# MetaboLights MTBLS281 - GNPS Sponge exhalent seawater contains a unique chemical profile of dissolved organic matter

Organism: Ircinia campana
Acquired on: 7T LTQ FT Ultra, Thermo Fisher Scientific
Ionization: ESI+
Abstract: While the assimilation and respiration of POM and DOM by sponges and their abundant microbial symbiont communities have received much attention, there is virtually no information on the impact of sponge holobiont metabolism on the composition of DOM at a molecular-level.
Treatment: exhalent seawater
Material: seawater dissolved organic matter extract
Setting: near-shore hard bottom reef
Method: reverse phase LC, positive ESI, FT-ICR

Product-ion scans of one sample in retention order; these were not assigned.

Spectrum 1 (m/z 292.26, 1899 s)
strong (>30%): 219.135
medium (5-30%): 234.261 247.206 264.149 274.162 275.178
weak (<5%): 221.038 246.262 250.060 251.189

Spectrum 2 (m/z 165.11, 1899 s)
strong (>30%): 82.913 122.912 124.023 147.996
medium (5-30%): 58.932 95.119 110.069 121.955 137.027 147.077

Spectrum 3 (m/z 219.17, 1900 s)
strong (>30%): 203.140
medium (5-30%): 175.107 176.114 177.117 178.180 191.105 201.105 201.915
weak (<5%): 161.135

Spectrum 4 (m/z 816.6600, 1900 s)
strong (>30%): 435.224 575.274 627.481 748.495 758.148 774.396
medium (5-30%): 648.914 770.307 779.244 797.880

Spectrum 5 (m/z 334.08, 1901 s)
strong (>30%): 290.247 315.146 316.117
medium (5-30%): 260.143 275.125 288.219 289.247 291.188 306.168 316.977

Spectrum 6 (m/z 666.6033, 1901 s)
strong (>30%): 464.523 491.141 598.036 620.908 622.969 631.095 648.243
medium (5-30%): 466.253 530.224 539.277

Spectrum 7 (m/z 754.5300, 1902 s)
strong (>30%): 695.377
medium (5-30%): 571.389 736.330

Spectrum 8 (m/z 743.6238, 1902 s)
strong (>30%): 668.749 675.797 697.134 707.576 725.201 725.735
medium (5-30%): 493.216 571.365 616.185 726.405

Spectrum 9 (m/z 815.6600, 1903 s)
strong (>30%): 757.526 773.244
medium (5-30%): 506.314 510.004 515.398 655.394 725.409 747.033 755.647 797.378

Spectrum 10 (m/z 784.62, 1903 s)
strong (>30%): 518.120 666.387 668.537 716.855 766.302
medium (5-30%): 426.993 489.284 696.611 726.610 765.423

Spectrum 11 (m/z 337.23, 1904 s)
strong (>30%): 319.056 320.126
medium (5-30%): 291.230 292.033 294.181 295.221 296.263 301.133 309.186 310.119

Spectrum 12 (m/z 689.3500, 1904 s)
strong (>30%): 671.433
medium (5-30%): 299.088 431.281 552.602 581.300 603.805 620.790 628.129 643.090 672.395
